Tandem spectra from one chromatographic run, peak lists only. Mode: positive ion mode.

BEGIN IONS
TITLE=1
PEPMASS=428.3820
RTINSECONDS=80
59.0616 38
59.0701 5
59.0826 6
140.9717 3
411.3861 10
428.3839 100
END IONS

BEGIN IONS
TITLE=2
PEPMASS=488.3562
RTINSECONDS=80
89.0633 3
121.0642 3
133.0838 6
165.0947 6
177.1082 4
177.1197 3
209.1152 2
210.1476 2
233.1873 4
265.1553 6
277.2122 9
359.2052 23
383.2830 3
428.0165 2
435.3857 4
471.3353 51
486.8136 8
488.3571 100
END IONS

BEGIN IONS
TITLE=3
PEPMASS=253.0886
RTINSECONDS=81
59.0626 36
114.9535 4
116.9682 71
134.9783 8
195.0362 100
253.0888 5
END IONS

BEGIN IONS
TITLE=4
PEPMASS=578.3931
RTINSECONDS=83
184.0736 11
502.3303 5
520.3386 100
578.3886 11
END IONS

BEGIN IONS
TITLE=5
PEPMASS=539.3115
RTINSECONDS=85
104.1079 9
184.0712 1
192.9601 1
296.0606 3
319.1920 7
337.2617 6
371.1774 2
374.9756 3
399.1679 1
418.0444 1
455.1752 3
455.1915 5
468.3932 1
486.3734 1
502.2553 3
502.3269 20
503.3942 1
503.4034 3
504.4087 2
504.4274 1
509.7739 6
520.3405 4
521.3512 1
521.3995 4
521.4289 3
522.4138 2
537.5737 1
539.3140 100
END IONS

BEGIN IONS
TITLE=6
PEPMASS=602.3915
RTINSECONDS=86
104.1077 4
184.0732 11
526.3257 4
544.3393 100
602.3878 14
END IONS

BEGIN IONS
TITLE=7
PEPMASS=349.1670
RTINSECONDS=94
59.0629 32
267.1606 22
267.1744 90
289.2034 93
307.9763 95
331.9539 100
END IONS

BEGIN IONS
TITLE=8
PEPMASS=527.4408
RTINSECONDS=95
59.0625 24
59.0838 1
89.0631 1
133.0876 3
134.0952 1
177.1130 1
195.0371 2
217.0186 2
238.9938 1
259.1317 1
327.1937 5
327.2084 2
328.2030 3
386.2819 1
431.1769 1
444.1771 1
509.3089 1
510.3955 2
525.6453 3
527.4437 100
END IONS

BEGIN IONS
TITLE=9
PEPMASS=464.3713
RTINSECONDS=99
93.0741 8
107.0939 4
123.1125 10
131.0831 8
135.0820 6
161.0940 18
163.1116 7
163.1470 20
187.1448 14
187.1589 5
205.1578 25
223.0535 4
223.1694 61
291.2186 5
299.1940 5
313.2559 5
335.1652 11
345.2833 7
375.3010 10
401.3397 40
411.3158 33
411.3312 28
429.0785 8
429.3392 41
447.1519 14
447.1800 5
447.1983 11
447.3445 100
END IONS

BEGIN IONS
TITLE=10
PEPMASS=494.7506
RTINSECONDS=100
117.0092 32
183.0374 40
184.0728 10
229.0104 87
300.2879 100
435.1500 31
435.1696 61
477.2097 48
END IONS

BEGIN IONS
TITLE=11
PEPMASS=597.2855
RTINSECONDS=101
59.0634 3
104.1089 7
162.9442 3
184.0743 3
195.0324 2
281.9629 1
285.0202 2
403.2009 1
431.1816 2
475.1199 1
475.1322 1
475.2107 1
478.2714 1
478.3201 1
479.2568 3
479.2772 4
496.3510 1
497.3462 5
498.3460 6
534.7873 2
535.2904 20
537.1758 3
537.2805 1
537.3361 1
580.1666 1
597.2821 100
END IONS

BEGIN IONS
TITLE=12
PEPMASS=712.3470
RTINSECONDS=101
459.2476 21
518.3214 100
712.3531 11
END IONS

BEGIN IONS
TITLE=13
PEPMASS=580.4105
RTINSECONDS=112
184.0732 12
504.3441 6
522.3542 100
580.4069 12
END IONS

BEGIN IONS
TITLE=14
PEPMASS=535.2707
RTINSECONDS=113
59.0625 23
104.1066 1
184.0713 4
195.0365 2
228.9987 2
232.9869 4
255.1692 2
307.1078 1
341.1947 1
414.9555 4
435.1706 2
450.1534 1
457.1982 1
474.9934 1
475.2077 6
475.2856 3
477.1992 4
495.2037 1
518.2491 1
518.2741 2
535.2694 100
END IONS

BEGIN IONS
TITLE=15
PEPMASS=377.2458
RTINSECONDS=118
195.0414 5
196.9434 9
214.9553 7
256.9658 72
274.9753 19
304.9043 10
319.1931 100
337.2164 6
342.3029 4
END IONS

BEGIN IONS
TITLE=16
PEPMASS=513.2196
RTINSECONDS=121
184.0704 3
185.0794 4
186.0753 3
232.9836 11
250.9940 4
319.1954 7
457.1505 100
461.9557 4
495.3534 4
513.2175 86
END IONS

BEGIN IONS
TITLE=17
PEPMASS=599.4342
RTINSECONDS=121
319.1945 100
337.2026 12
599.4324 43
END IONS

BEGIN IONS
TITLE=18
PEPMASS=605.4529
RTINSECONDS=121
195.0342 4
217.0177 17
325.2105 100
411.0444 17
434.2464 3
605.4467 28
END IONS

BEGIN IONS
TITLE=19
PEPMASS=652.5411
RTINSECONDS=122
59.0643 17
104.1156 4
184.0681 14
196.0473 11
319.1916 4
371.2166 8
433.2094 17
458.3297 4
473.2563 7
473.2699 35
492.2767 22
497.0938 9
532.3132 16
532.3367 25
548.3033 100
592.3298 19
594.3815 22
634.4330 10
635.3132 8
635.3793 8
635.4021 8
END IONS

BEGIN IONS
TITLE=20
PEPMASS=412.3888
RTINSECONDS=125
59.0628 47
100.1204 2
150.0247 3
151.0246 4
217.0149 11
218.0192 10
218.0357 1
232.9837 7
250.9929 4
293.0027 7
412.3895 100
END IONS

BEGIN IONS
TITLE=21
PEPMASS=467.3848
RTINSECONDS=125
59.0629 27
233.0293 5
280.2384 20
325.2092 16
390.3444 24
404.3583 50
409.3750 54
414.3410 24
432.3546 36
450.3531 35
450.3813 14
467.3855 100
END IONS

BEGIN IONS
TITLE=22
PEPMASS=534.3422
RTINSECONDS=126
104.1106 3
119.0856 1
146.9823 3
329.3059 2
474.2627 12
475.2677 31
517.2603 5
517.3806 2
534.3442 100
END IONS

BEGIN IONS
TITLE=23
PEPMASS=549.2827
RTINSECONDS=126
59.0622 24
104.1073 8
124.9970 3
184.0747 19
185.0717 3
195.0350 3
335.1777 2
433.1548 9
433.2006 3
488.2717 2
489.2381 2
489.3317 2
490.2246 3
490.2552 5
492.2818 3
493.2718 4
506.3008 4
513.2205 3
531.3647 11
549.2858 100
END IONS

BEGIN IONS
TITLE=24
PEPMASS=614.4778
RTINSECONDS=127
89.0615 2
104.1092 1
133.0864 6
146.9872 1
177.1082 1
177.1200 1
195.0395 1
221.1368 1
334.1721 1
415.2517 16
436.3568 2
437.3584 2
451.2077 2
451.2292 5
473.2654 11
529.8221 1
532.3350 18
552.3056 1
554.3077 5
561.4862 5
579.4702 2
579.5092 2
596.4919 1
597.4287 3
597.4632 7
597.4941 3
612.5181 1
614.4800 100
END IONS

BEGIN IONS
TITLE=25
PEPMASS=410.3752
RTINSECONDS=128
59.0629 53
149.0227 16
393.2283 7
393.3260 3
410.3735 100
END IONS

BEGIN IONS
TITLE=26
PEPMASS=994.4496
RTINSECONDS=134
377.0919 21
433.1534 59
489.2155 100
506.2428 28
865.2934 14
921.3633 8
977.4006 5
977.4312 7
994.4451 30
END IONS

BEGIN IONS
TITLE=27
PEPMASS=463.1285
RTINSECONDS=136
73.0449 4
191.0062 6
195.0378 20
207.0311 33
223.0640 48
225.0457 12
265.0182 11
266.9972 12
281.0546 100
295.1745 4
295.1963 4
297.0737 14
297.0877 19
299.0596 7
342.0111 14
355.0673 47
371.1125 21
383.3036 6
403.2000 4
403.2672 9
422.3299 4
427.3421 4
429.0828 19
446.1113 5
END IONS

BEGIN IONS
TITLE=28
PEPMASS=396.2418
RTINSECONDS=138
149.0231 17
295.1936 100
313.2043 20
355.2157 13
379.2079 5
END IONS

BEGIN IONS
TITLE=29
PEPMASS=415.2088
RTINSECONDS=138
295.1937 100
313.2042 18
355.2153 25
415.2074 18
END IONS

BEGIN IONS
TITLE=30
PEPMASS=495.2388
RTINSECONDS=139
195.0272 3
217.0177 33
238.9998 100
301.0714 9
301.2100 14
377.1955 7
495.2368 44
END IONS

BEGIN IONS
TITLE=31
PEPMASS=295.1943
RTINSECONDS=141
56.9668 1
71.9527 1
116.9679 7
134.9759 2
139.0370 1
195.0359 8
196.0403 1
199.0273 1
204.1087 1
221.1265 1
222.1149 1
225.1182 1
237.0820 10
277.2096 1
295.1942 100
END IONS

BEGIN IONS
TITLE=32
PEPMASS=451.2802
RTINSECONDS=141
59.0618 36
100.1173 9
155.0781 8
195.0318 11
295.1802 3
295.1987 13
355.2524 6
415.3539 16
433.3655 3
434.1553 14
434.2312 22
451.2838 100
END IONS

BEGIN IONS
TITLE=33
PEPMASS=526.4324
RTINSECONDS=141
86.0970 2
89.0603 6
124.9947 4
133.0845 11
177.1211 3
184.0738 60
185.0761 27
186.0771 19
327.2012 47
342.3073 2
508.3763 3
509.3998 4
509.4206 10
526.4271 100
END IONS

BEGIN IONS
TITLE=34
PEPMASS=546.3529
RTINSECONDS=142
146.9803 6
195.0355 2
341.3045 15
487.2762 36
505.2064 1
546.3495 100
END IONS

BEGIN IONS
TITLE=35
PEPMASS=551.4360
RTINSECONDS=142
295.1930 100
313.2036 21
491.2381 6
551.4330 76
END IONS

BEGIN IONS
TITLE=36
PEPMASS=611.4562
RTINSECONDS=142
280.2349 6
295.1917 100
313.2049 25
355.2141 9
355.2448 5
551.4312 87
558.4529 6
569.4371 7
576.4675 13
594.4717 5
611.4490 16
END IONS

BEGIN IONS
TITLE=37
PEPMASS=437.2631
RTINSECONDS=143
59.0623 20
256.9671 4
295.1953 49
313.2049 12
336.2456 7
355.2171 15
377.1976 100
395.2065 18
419.3451 4
437.2585 33
END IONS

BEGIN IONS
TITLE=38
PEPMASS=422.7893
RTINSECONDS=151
112.9906 7
184.0737 20
192.9608 6
222.0169 3
240.1006 4
282.1643 6
296.0529 5
321.2105 100
322.2158 18
323.2264 25
339.2241 10
340.2240 4
341.2370 5
381.2283 8
381.2630 4
422.7901 47
END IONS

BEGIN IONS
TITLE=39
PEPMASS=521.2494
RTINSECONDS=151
195.0362 8
217.0184 32
239.0012 100
321.0286 7
321.2058 4
322.0343 4
327.2260 26
335.1688 4
336.1942 4
377.0855 9
378.0942 18
383.3080 5
403.2101 5
433.1580 12
434.1517 18
434.1714 10
436.1900 3
461.2217 3
467.3830 3
503.4078 16
504.2230 5
504.2452 8
521.2554 65
END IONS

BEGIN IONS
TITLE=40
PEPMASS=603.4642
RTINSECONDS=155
321.2103 100
339.2206 14
603.4655 69
END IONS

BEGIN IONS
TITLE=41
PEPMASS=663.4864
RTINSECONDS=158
321.2103 100
322.2145 5
339.2175 14
381.2366 14
603.4638 90
END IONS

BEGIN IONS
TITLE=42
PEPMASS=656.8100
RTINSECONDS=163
525.1777 6
526.1822 4
527.1872 9
581.2379 24
582.2457 11
583.2469 41
584.2548 7
637.3038 58
638.3044 6
639.3090 100
640.3127 20
654.3286 7
656.8082 13
END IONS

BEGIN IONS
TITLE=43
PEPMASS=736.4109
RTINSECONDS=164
83.0872 1
100.1123 10
637.2970 1
736.4077 100
END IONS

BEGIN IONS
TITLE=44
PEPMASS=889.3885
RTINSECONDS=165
59.0629 6
195.0357 28
253.0882 100
695.3537 27
889.3807 24
END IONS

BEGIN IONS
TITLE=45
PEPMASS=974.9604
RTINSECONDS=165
525.1815 4
581.2407 15
637.3004 100
638.3026 12
639.3072 8
640.3208 6
654.3319 19
659.2857 84
974.9602 59
END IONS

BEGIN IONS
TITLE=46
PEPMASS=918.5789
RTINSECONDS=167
282.2801 4
525.1735 5
581.2410 24
637.3038 100
831.3301 3
918.5764 75
END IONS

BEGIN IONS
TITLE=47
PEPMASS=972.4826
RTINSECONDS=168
581.2411 13
637.3040 100
654.3329 20
972.4805 20
END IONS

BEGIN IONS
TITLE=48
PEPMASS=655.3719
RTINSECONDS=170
526.1825 8
581.2414 7
582.2456 36
638.3077 100
END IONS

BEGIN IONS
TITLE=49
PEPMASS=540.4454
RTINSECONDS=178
89.0611 5
104.1102 1
133.0836 10
177.1101 5
184.0746 5
185.0812 4
186.0751 2
221.1507 2
225.1859 2
283.1725 2
326.1508 1
327.2057 31
389.3398 1
443.2082 1
469.3998 3
482.3985 2
487.4084 4
505.4211 9
522.3843 4
523.4260 14
523.4489 2
540.4464 100
END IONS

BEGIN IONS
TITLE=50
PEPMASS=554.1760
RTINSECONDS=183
73.0486 3
207.0322 10
223.0638 28
267.0012 18
281.0514 28
285.0060 3
297.0859 6
341.0183 6
355.0699 81
371.1013 100
445.1179 4
519.1382 5
537.1526 10
554.1782 22
END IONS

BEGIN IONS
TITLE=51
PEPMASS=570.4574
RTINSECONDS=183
89.0605 5
133.0853 11
177.1142 4
371.2296 35
377.3423 89
401.3397 5
443.3604 5
459.0397 4
499.3515 3
499.4641 6
517.3521 6
517.4733 5
535.4773 3
553.3757 11
553.4265 9
553.4714 3
570.4618 100
END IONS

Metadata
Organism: Homo sapiens
Study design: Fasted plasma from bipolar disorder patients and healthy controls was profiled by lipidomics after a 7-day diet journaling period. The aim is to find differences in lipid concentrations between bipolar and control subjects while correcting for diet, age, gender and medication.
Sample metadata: method: positive mode QTOF; material: fasted plasma; clinical group: healthy control
Dataset: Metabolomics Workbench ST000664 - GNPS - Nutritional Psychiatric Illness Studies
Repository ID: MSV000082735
